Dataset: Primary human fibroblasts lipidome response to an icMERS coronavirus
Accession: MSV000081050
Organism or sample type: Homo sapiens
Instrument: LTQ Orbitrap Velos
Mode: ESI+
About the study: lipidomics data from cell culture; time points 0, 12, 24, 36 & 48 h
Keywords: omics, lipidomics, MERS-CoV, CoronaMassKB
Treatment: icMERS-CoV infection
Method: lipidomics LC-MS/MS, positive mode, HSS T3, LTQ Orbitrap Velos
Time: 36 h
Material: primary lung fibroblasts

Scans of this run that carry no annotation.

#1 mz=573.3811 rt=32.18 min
323.0980/23.4
339.3531/13.8
399.3931/16.9
426.4741/26.3
491.3776/21.7
496.4963/25.6
506.7940/23.0
510.6072/22.1
513.6150/38.4
515.1374/31.7
515.8198/17.5
525.0864/16.8
528.5573/22.1
529.4792/24.6
537.4802/17.0
554.6163/34.0
555.4543/100.0
556.1116/22.3

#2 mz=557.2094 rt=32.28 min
183.0344/12.7
340.1155/9.4
538.3185/4.3
539.5815/30.3
540.2395/100.0

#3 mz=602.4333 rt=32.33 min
309.2640/19.9
406.8092/15.0
451.1506/17.0
475.1393/23.1
490.5868/16.5
515.5298/48.8
525.4559/17.6
526.5096/20.1
528.5794/18.5
542.4467/24.1
544.8395/28.4
555.4358/53.5
557.5945/27.9
558.3213/22.2
567.5646/67.8
584.5283/62.5
585.6280/100.0
593.6860/30.1

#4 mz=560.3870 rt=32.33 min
347.1404/21.4
403.2031/100.0
459.2658/37.1
515.3278/4.9

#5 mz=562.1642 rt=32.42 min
128.9531/5.4
160.0542/3.6
184.8221/4.1
270.2428/4.4
296.1544/3.9
361.2849/100.0
362.2891/22.3
379.2978/5.6
403.2057/5.0
404.2071/25.4
405.2104/23.9
460.2694/21.5
461.2729/37.0
516.3333/5.9
517.3358/23.4
562.1591/7.2

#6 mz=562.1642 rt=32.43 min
361.3763/54.9
477.1089/3.4
516.3890/76.8
517.4436/100.0
543.5814/4.8
544.6093/9.2

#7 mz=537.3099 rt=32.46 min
235.1168/3.5
281.1305/9.8
282.1788/8.3
298.9091/3.5
339.2813/3.5
409.4323/3.9
415.2800/5.9
477.5344/6.4
479.2917/11.4
492.7263/8.7
494.1835/3.8
503.3615/4.5
504.2421/38.1
515.9846/3.7
519.3493/32.7
520.1750/100.0
521.3776/4.3
528.8082/4.5

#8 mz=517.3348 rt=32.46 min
347.1404/4.5
348.1447/11.1
349.1465/10.7
403.2037/8.6
404.2062/56.7
405.2093/100.0
460.2688/13.2
461.2719/54.1
517.3325/9.8

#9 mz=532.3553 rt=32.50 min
279.3233/5.2
284.1575/6.0
332.3997/5.9
342.1622/8.0
349.3536/6.2
398.9711/4.5
413.3011/4.6
447.2111/15.0
471.5698/4.6
472.3859/19.0
473.3972/15.9
474.2593/15.8
476.3813/34.0
488.0421/15.1
496.5710/4.6
514.5651/38.7
515.5071/100.0
523.8720/10.4

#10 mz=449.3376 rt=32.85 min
177.1661/7.1
255.2026/5.3
277.3238/7.9
281.2020/5.4
313.1177/4.5
337.3678/6.4
364.2796/7.7
375.4109/11.0
376.3945/6.4
389.2278/12.4
390.2097/4.7
391.3759/30.1
393.3268/6.1
405.2969/9.6
406.3599/4.5
413.4702/8.6
431.4697/100.0
432.3926/8.9

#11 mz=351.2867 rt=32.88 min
95.0855/3.9
96.1334/2.7
99.0802/3.4
109.1008/6.0
111.1163/3.9
121.0122/3.0
123.1165/6.5
128.9539/5.6
167.8407/3.4
231.2665/2.5
232.8668/3.3
254.1617/3.2
274.7522/3.1
351.2888/100.0

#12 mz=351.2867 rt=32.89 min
110.9770/5.0
165.0915/5.5
179.1992/9.3
207.1968/10.3
211.2190/7.6
225.2333/4.6
235.1935/10.3
239.2060/5.7
249.2078/5.5
263.2477/6.5
267.2777/17.8
290.2826/6.1
293.2208/9.9
295.3097/10.4
310.0211/6.3
333.2919/100.0
334.2506/11.2
351.2894/28.0

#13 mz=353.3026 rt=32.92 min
109.0840/76.4
111.0578/76.2
123.1372/56.1
139.0308/41.9
151.0742/61.4
165.1370/31.4
167.0488/48.1
177.2132/31.9
181.2142/40.0
191.1219/55.2
193.1532/56.9
241.2629/49.0
293.1625/77.0
297.0958/100.0
307.3305/38.0
309.3842/47.4
311.3565/41.4
336.2956/99.1

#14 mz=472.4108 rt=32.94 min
255.1217/6.5
293.1922/7.4
301.3574/6.4
329.3586/20.0
330.7010/8.3
345.3130/69.0
346.2643/100.0
387.3344/15.8
409.3318/9.3
412.3468/18.8
413.0819/9.4
414.2891/19.0
417.3059/20.7
426.3969/8.0
427.4331/16.5
454.4212/35.6
455.3838/75.0
456.3033/17.6

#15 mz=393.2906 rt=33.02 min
71.0117/17.5
113.0352/27.9
114.0347/20.4
115.1233/7.9
148.9496/69.2
149.9440/59.6
150.9175/45.8
166.9500/14.9
168.0168/15.4
168.9300/9.6
262.0872/11.4
263.1409/11.2
279.1440/17.6
280.1078/58.8
281.1459/100.0
335.2922/23.0
375.3328/34.8
376.3163/35.3

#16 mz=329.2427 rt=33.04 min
174.8997/10.2
197.1674/13.7
199.1006/5.9
209.1070/11.5
213.2220/6.5
219.1067/7.3
251.0625/45.6
252.9627/100.0
255.1769/13.9
269.1657/11.1
273.2368/25.5
283.1972/10.8
284.2399/6.0
287.2061/7.3
299.2655/6.0
301.2177/5.9
311.2458/37.2
312.3143/19.2

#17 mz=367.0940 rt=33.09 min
122.9814/3.3
167.0702/3.1
249.2343/3.7
307.2599/11.8
308.9917/100.0
311.3008/3.3
325.3828/4.2
331.3282/5.6
340.1294/30.6
349.3820/46.4

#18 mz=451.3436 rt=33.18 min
279.2260/5.3
283.2306/9.6
335.3637/5.6
369.3157/5.1
391.2437/31.9
392.3766/18.1
393.3340/8.7
405.7477/5.4
406.3771/13.2
409.3612/10.4
410.2932/7.0
415.3958/12.4
419.4794/4.8
432.8455/8.8
433.5145/100.0
434.3212/12.5
435.3221/6.1
442.9444/7.2

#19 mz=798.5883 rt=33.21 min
184.0185/17.3
185.0498/9.2
413.4865/13.8
491.2626/12.0
514.5168/11.1
591.7864/16.8
615.5145/10.6
653.4254/10.0
656.6964/11.6
704.4228/8.7
714.6343/19.0
737.7839/8.6
739.6915/100.0
740.6893/12.1
741.7447/24.2
775.9918/8.4
780.5354/13.0
781.5996/9.0

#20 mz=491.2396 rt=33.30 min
184.8889/12.6
208.9837/5.4
223.9761/3.9
224.9789/100.0
487.2086/9.6
489.2235/30.7
491.2400/49.5

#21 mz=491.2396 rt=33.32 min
184.9833/20.9
206.9782/28.4
269.2264/8.5
319.2533/11.7
329.3313/10.4
391.3013/9.0
393.4187/9.5
403.1968/11.2
431.2933/21.6
432.4176/14.3
433.3126/17.6
445.4654/14.0
455.3870/16.4
473.4898/100.0
474.2558/41.1
482.8989/10.3
483.6815/10.9
489.2155/11.6

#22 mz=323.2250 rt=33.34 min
97.0761/10.0
109.1187/9.5
123.1221/7.9
125.1098/5.3
137.1389/9.4
155.1809/8.1
165.0465/4.5
169.0453/5.7
207.1329/5.3
209.1446/5.1
233.1801/4.4
239.2978/5.7
241.2565/5.9
263.2804/16.2
281.2806/14.7
285.0344/4.5
305.3068/100.0
306.3356/12.4

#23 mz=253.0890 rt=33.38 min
113.0483/5.9
123.0537/8.8
127.0200/6.1
169.1364/11.4
177.0930/8.6
189.0794/5.8
193.2186/8.3
194.1117/8.3
195.0489/55.0
197.0758/5.6
199.2245/5.0
207.0145/14.4
211.0625/27.9
212.1646/4.2
217.2119/23.4
218.2654/4.5
235.1094/100.0
236.0349/16.2

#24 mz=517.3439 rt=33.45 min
387.3524/4.4
405.2265/7.2
443.4113/13.0
461.3097/100.0
499.4623/10.4

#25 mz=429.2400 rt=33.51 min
208.9787/10.4
309.2736/8.4
310.3821/21.8
318.9789/99.4
341.0079/87.8
347.4099/8.5
359.1185/32.0
369.3124/21.0
370.9481/44.5
372.2010/8.4
384.3387/20.7
387.1725/19.6
388.2142/57.0
394.3744/14.4
402.0330/29.6
411.4123/100.0
412.2988/21.4
413.0320/9.9

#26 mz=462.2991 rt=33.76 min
120.9470/4.2
121.9648/6.0
136.9711/10.9
161.9102/37.7
177.9701/92.5
179.0574/28.7
319.1491/4.9
329.3733/3.7
371.3195/3.6
375.3137/6.4
389.3186/5.0
399.3509/4.9
402.3611/7.5
404.2552/5.8
405.4198/6.5
418.3950/5.3
420.3737/4.9
445.3302/100.0

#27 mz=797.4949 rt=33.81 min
143.1837/6.5
164.9204/42.2
184.0733/100.0
184.8889/15.6
226.8246/7.9
369.0113/7.2
441.1310/8.0
456.9858/6.5
516.9180/7.5
632.3329/7.4
797.5042/13.0

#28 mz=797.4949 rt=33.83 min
184.0684/24.8
283.2629/14.0
491.3076/100.0
513.4666/88.7
598.5582/8.5
703.0222/8.6
712.8513/34.1
722.3512/12.0
737.6628/90.9
738.7274/89.0
739.7177/45.2
740.6177/8.9
759.7048/12.0
760.9604/16.5
762.5386/8.2
767.0782/16.1
779.5762/44.6
780.7144/18.4

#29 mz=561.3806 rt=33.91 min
224.0722/19.1
361.3287/34.2
389.2331/25.5
449.5058/25.5
476.4098/42.3
477.5071/24.3
489.5203/26.9
497.8027/23.5
501.3855/58.2
502.8040/30.8
503.5307/73.8
506.5191/57.0
516.5583/40.5
521.2776/20.8
525.4418/33.9
542.8388/43.4
543.6641/100.0
544.4982/50.4

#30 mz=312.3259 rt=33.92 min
128.9536/0.7
189.1163/0.6
253.1892/0.8
253.8900/7.9
271.1657/0.6
271.9005/0.7
295.1920/0.6
302.0528/0.5
312.3257/100.0

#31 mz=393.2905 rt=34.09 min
71.0958/16.4
113.0714/22.0
148.9827/53.1
150.0193/40.2
150.9749/25.3
168.0346/12.7
169.1153/11.6
262.1786/13.1
263.1554/10.1
279.1363/15.2
280.1652/27.5
281.2484/100.0
291.3450/7.0
337.2462/25.7
351.3801/10.4
352.3071/6.5
375.3493/76.8
376.3924/58.5

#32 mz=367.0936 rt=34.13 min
83.1133/4.1
123.1404/7.0
137.1400/6.5
163.1285/4.6
191.1086/13.4
193.0211/7.4
205.2150/4.3
240.9959/4.0
247.2320/4.4
279.2716/7.6
290.3229/4.6
307.1939/13.6
309.0199/92.2
331.3240/15.3
340.0423/38.6
348.3500/4.3
349.3268/100.0
350.1563/4.7

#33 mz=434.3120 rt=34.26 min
295.3413/17.2
311.2374/22.2
321.0280/34.0
323.0580/74.0
325.0604/58.5
333.2980/19.2
349.1161/19.4
374.2638/22.6
376.4156/51.8
377.1702/26.6
389.7357/15.5
392.6943/18.1
398.7917/14.8
409.2324/16.9
415.4810/27.4
416.4940/56.0
417.4101/100.0
428.5205/29.1

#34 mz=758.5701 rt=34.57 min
184.0519/100.0
221.1862/4.6
280.9916/10.7
355.1463/3.2
375.6575/4.0
411.2844/3.7
429.1775/27.0
503.2781/16.6
504.2932/3.5
573.6961/12.7
673.2055/10.8
674.1704/3.3
699.7134/5.9
701.0024/4.2
740.6579/10.4
741.5355/3.4

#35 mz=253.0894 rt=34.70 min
59.0082/5.7
84.9809/4.5
125.0729/3.0
139.1582/3.7
161.1389/3.8
165.0851/9.0
176.9887/4.6
193.2144/10.9
195.0663/16.9
197.1400/4.7
209.1626/3.9
211.0864/10.6
217.1165/6.7
235.2798/100.0

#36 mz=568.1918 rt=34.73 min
294.2597/14.9
371.3616/40.6
388.2112/12.6
435.5192/19.5
489.9972/10.5
493.5320/18.7
494.5259/26.5
504.5432/18.1
505.7220/15.9
507.8112/32.2
508.6200/14.1
510.1786/16.6
511.5052/15.3
519.2188/90.6
523.5764/43.1
549.7808/100.0
550.6454/66.3
551.6214/91.4

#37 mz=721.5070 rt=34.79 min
184.0725/100.0
211.0153/15.7
424.0020/14.0
445.7311/23.9
578.7759/21.0
588.5787/25.7
597.7861/50.5
606.7854/17.9
611.5350/17.3
636.7863/29.7
645.5764/34.8
661.3249/39.7
662.5815/33.2
686.0079/14.3
695.4071/25.3
703.5480/41.2
704.7485/21.2
713.1348/14.0

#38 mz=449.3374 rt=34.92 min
123.0835/5.4
291.2603/7.2
361.3760/5.9
368.3785/3.2
373.8664/3.9
389.3349/35.5
391.3016/9.0
392.4263/7.5
393.2848/5.7
404.3551/6.3
405.3098/3.9
407.4158/11.8
408.2294/5.8
418.9796/4.2
431.4235/100.0
432.4948/4.2
433.2048/5.8
441.0844/3.9

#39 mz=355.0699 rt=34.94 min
141.1698/7.0
191.1565/5.8
243.0589/11.2
263.2923/8.1
267.0163/100.0
267.9667/7.3
269.1254/11.7
271.1998/9.3
281.2689/15.2
282.2740/7.8
285.0712/58.3
295.2288/10.2
299.3046/43.5
319.3813/6.4
320.3793/21.1
324.3738/6.0
337.3420/43.6
346.8337/6.1

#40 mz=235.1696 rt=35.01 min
113.0513/3.6
118.1286/100.0
128.9552/12.2
147.0970/9.7
151.1216/4.9
175.2245/7.3
177.2055/4.9
179.0532/18.1
192.9040/15.2
217.1622/14.5
218.0779/6.3

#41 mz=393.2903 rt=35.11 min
125.1247/5.7
147.1370/6.4
149.0341/29.4
150.0836/24.3
151.1209/23.4
153.1976/4.9
169.0814/4.8
275.2599/5.0
279.2703/13.4
280.2236/35.7
281.1854/51.5
333.2725/15.3
335.3305/32.2
347.3044/9.6
349.4242/12.2
357.4435/16.2
375.3928/100.0
376.3986/59.1

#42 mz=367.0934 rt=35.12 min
95.0850/74.1
97.1010/100.0
109.1001/58.9
111.1166/71.9
116.8413/38.7
123.1161/92.2
137.1322/50.8
149.1358/45.8
151.1483/61.4
163.1476/42.7
166.7942/43.1
175.9578/42.2
216.9240/44.2
299.6900/46.0
309.3124/53.1
349.2556/51.4
364.4482/37.4

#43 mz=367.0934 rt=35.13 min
111.1333/4.3
123.0842/8.5
125.0615/5.8
139.0885/3.5
156.9752/3.6
167.1390/4.3
181.0721/4.7
191.1948/5.8
193.1127/6.9
241.2719/4.1
247.1901/6.9
307.2780/6.2
309.0922/100.0
310.2203/3.2
311.3267/5.2
340.2596/27.1
349.3086/71.8
350.2662/7.9

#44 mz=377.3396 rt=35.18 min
123.0469/9.1
191.2477/11.1
195.1996/13.0
217.0984/10.2
249.3052/8.3
261.3094/10.6
293.2322/8.4
317.2395/11.5
318.1202/13.6
319.3694/33.2
320.3934/9.4
322.2833/8.6
333.3749/10.0
334.0653/7.9
335.3368/11.2
359.4377/100.0
360.3385/18.6
377.3417/50.1

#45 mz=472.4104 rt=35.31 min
310.3141/12.2
313.2857/8.3
371.3008/14.3
387.1514/12.4
388.0441/9.0
399.4001/10.2
405.3207/7.6
409.3666/14.9
412.4174/8.8
414.1103/7.9
415.1189/9.7
417.3327/100.0
428.7677/9.1
437.3472/11.0
454.3757/42.3
455.4405/95.9
456.1035/9.1
467.5463/13.8

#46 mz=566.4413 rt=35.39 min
369.4561/100.0
448.4034/3.5
465.3653/3.5
481.4295/6.6
484.3926/4.1
504.6172/4.8
506.3441/4.3
508.5161/3.2
521.7839/5.9
530.8323/6.5
531.6177/10.2
547.7458/4.1
548.4949/25.1
549.5279/23.8
550.6552/3.7

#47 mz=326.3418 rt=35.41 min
70.0227/6.1
95.0882/4.6
97.1290/4.1
129.0508/5.0
175.1489/9.5
177.0946/6.0
183.1100/5.9
209.1208/7.5
219.0928/5.4
250.9883/100.0
266.2499/14.3
267.2115/14.2
268.3207/5.5
281.2131/5.4
284.2589/7.4
308.3314/43.0
309.3445/20.8
318.3056/6.2

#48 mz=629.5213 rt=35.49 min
363.2739/1.5
431.3364/17.5
461.3343/2.4
475.3991/7.5
487.3995/2.6
517.3969/32.6
543.4617/6.5
614.4971/1.7
629.5222/100.0

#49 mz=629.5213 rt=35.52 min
364.4198/3.5
431.4308/21.0
461.4162/5.5
475.4956/6.3
487.5056/9.0
517.4957/100.0
518.5289/8.8
543.5721/16.8

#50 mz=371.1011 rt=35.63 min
109.1094/3.2
111.1194/3.4
129.0356/14.3
147.0092/11.5
161.1380/4.0
203.2207/4.8
219.2650/4.7
234.2626/4.5
241.2426/11.5
245.2682/4.7
259.2042/41.3
268.3279/7.0
273.2896/3.2
352.4143/18.8
353.4142/18.9
355.1291/100.0

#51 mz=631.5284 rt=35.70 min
364.2769/0.9
431.3361/2.5
432.3390/7.5
433.3417/5.3
462.3350/0.8
475.3988/3.3
476.4028/8.9
477.4050/3.7
517.3964/2.4
518.4003/16.0
519.4033/15.9
544.4651/2.6
545.4664/3.3
557.4683/0.9
558.4808/1.4
615.5027/0.8
616.5068/1.1
631.5291/100.0

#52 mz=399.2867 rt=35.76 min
95.0395/6.2
111.0441/11.7
127.9236/6.7
128.9534/11.5
199.0735/39.7
283.7336/5.6
296.2950/10.7
300.2406/6.4
330.8885/7.0
342.2839/5.9
399.2877/100.0

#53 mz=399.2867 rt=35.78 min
199.1429/22.1
255.2096/27.2
273.3034/7.9
296.7054/3.3
299.2238/100.0
311.3727/3.0
315.0741/5.6
339.3792/9.6
353.3951/6.5
381.3932/40.8
382.8748/3.7

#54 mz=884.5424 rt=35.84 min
513.2822/29.3
562.1522/19.6
589.2587/69.8
624.9573/20.3
701.7370/24.6
722.6128/31.2
736.7618/21.2
768.7487/41.1
782.0025/23.6
796.6644/22.8
797.7045/100.0
798.5705/25.1
799.8730/81.5
824.1061/29.9
824.8727/29.9
826.6321/32.3
849.7039/28.9
866.6360/57.1

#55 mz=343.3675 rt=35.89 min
123.1029/6.2
145.1491/5.9
181.1197/11.2
199.0250/10.4
224.1598/9.3
240.2271/100.0
243.1522/16.7
259.2488/19.9
283.2517/7.2
284.2268/5.7
285.0837/18.8
299.7231/4.7
306.8912/8.8
311.2508/5.2
313.2227/11.3
314.3626/5.3
325.2603/67.5
326.9193/16.0

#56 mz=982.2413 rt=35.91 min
340.0872/13.4
599.3295/4.4
608.2972/100.0
626.3336/56.8
669.6466/3.5
685.6476/4.0
767.8405/6.7
775.6907/3.9
793.8452/4.8
842.8318/4.4
878.7089/3.8
885.6109/4.2
900.4083/5.7
920.5284/5.4
924.6780/3.3
954.7034/9.1
964.6788/4.8
965.5187/7.7

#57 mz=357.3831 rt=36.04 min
225.1073/8.0
231.0059/13.1
251.2895/9.7
265.1264/9.8
269.0442/9.9
273.2773/9.0
274.9520/22.9
296.3377/24.5
297.1979/31.9
299.2456/9.9
301.2848/33.4
311.2365/25.4
312.3867/68.7
320.8417/22.5
325.2781/9.9
327.4080/19.1
339.3302/100.0
340.2730/74.4

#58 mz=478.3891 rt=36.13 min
371.3119/25.7
393.3793/8.6
394.3560/11.3
415.4251/9.5
417.3193/8.9
418.3913/17.6
419.2369/33.3
419.9360/13.0
421.3123/10.9
423.4988/11.6
433.3870/23.2
434.3017/8.6
436.4576/8.4
442.6544/8.3
450.7601/10.7
460.4972/85.7
461.4026/100.0
469.9495/10.4

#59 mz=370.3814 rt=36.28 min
310.1325/4.2
311.2850/4.3
335.3680/15.4
352.3798/100.0
353.3710/11.6
355.1901/22.9
362.3223/4.8

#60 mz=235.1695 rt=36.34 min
80.9868/3.6
118.0353/100.0
128.8643/7.2
135.0717/6.7
137.0804/14.3
145.1045/3.8
153.1028/3.2
163.1799/6.8
174.9677/15.7
179.1247/25.8
193.1544/16.7
207.1116/10.0
217.1074/48.0
218.9180/4.0

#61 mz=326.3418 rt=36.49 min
128.9526/0.7
164.9202/0.8
266.0065/1.3
266.9886/3.5
326.3416/100.0

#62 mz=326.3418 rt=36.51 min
129.1319/4.3
132.0555/4.9
154.1932/6.1
169.8191/5.3
174.9536/14.1
183.0258/5.9
240.2204/11.1
240.9185/5.7
248.2544/6.6
250.9744/100.0
266.0942/8.0
267.1040/7.8
280.1633/7.5
281.2870/6.9
298.3023/21.9
308.1571/32.0
309.2821/10.5
318.1905/4.7

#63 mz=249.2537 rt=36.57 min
118.1085/24.8
132.0837/100.0
176.0688/6.2
231.1137/11.4

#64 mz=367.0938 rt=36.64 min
95.0528/11.6
97.1325/10.1
109.0713/12.2
111.1219/9.7
123.0473/14.1
137.0135/16.0
149.1081/13.6
167.1730/6.5
191.2060/16.4
241.1985/6.4
255.2905/7.4
279.2630/6.2
307.2260/11.6
309.0800/87.2
331.4093/40.9
340.1990/31.9
349.3778/100.0
350.3225/6.6

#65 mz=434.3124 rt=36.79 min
210.9700/24.1
250.2424/15.4
296.2784/11.2
320.9240/37.0
323.0308/100.0
325.0931/24.2
333.1876/9.7
352.3257/10.8
371.2767/9.1
374.2402/11.9
376.3629/38.9
389.4491/15.4
390.1232/9.6
390.9352/7.9
402.3536/10.4
406.4442/17.0
417.4282/92.5
418.3927/22.8

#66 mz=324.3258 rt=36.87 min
95.1119/18.1
123.1463/27.5
128.1147/11.1
139.1178/24.6
219.1676/23.0
240.2455/33.3
241.2081/10.9
264.0475/37.2
265.2801/37.5
268.1916/32.7
269.1079/15.8
279.1922/63.1
282.2399/34.6
296.2794/29.4
297.2386/15.3
305.6919/38.1
306.3432/100.0
307.3253/80.1

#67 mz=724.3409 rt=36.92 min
364.2783/21.9
530.6064/20.3
599.6357/58.9
600.7654/50.3
604.7170/29.6
626.9048/28.1
639.2521/31.6
640.2516/49.8
649.1412/22.1
663.7059/23.0
665.7585/35.1
666.8820/37.3
678.8105/26.2
691.5076/45.5
692.7883/28.1
706.7514/100.0
707.7278/73.6
715.4755/20.9

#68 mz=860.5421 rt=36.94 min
503.6988/13.5
509.4459/16.7
516.5483/13.3
626.4505/14.6
675.8904/66.3
718.4413/19.2
736.7167/14.1
741.8910/16.7
742.5694/13.5
743.3855/12.8
773.7133/53.2
775.7888/12.3
800.3387/27.2
801.6812/92.5
814.6920/11.8
815.8754/17.2
842.9519/46.3
843.7929/100.0

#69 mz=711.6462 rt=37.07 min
367.2166/21.1
369.2602/17.1
565.7590/21.2
587.7199/27.7
626.2622/29.4
627.3964/57.5
649.2760/16.8
651.4258/28.3
652.3752/59.0
653.5237/78.8
665.5964/30.7
666.3318/24.0
667.7175/36.5
680.4288/15.4
693.3900/51.8
694.3108/44.5
703.4084/39.9
711.6398/100.0

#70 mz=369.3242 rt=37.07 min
106.9050/2.2
112.0751/5.0
113.0792/2.5
113.1429/2.3
128.9543/2.8
146.8201/1.8
228.1710/2.2
284.2771/2.0
324.3262/20.0
327.0791/6.7
351.3446/42.8
354.0704/2.0
355.0076/2.1
367.0666/2.3
369.3238/100.0

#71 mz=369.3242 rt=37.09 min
243.1463/3.2
295.3189/4.1
309.3218/5.1
311.0970/3.6
324.3051/10.2
327.1746/4.9
333.3558/3.1
351.3558/100.0
352.4328/4.7

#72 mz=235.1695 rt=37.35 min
95.1147/4.8
118.0880/100.0
175.2160/4.8
177.1061/9.0
179.1333/15.5
189.2030/4.3
193.1324/8.5
217.2503/35.8

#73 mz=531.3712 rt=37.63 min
239.2782/6.0
277.3174/7.9
311.3291/9.5
411.2454/6.7
443.1575/9.8
446.0237/11.2
447.5312/13.1
457.4785/10.9
471.3700/10.4
473.3706/10.4
475.5471/8.4
480.3577/7.4
483.5056/7.5
486.6727/8.0
495.3758/18.4
496.5332/15.1
513.6134/100.0
514.5688/14.1

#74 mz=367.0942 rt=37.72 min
111.0750/7.3
125.1382/6.5
137.1765/5.8
149.0936/15.0
167.1818/6.3
180.1915/5.6
191.2080/16.3
197.1077/5.0
233.1955/8.6
241.2235/5.6
270.3389/15.9
297.3141/5.0
309.0249/100.0
310.3631/5.6
311.2419/12.1
330.6695/6.9
340.0547/27.8
349.3961/78.1
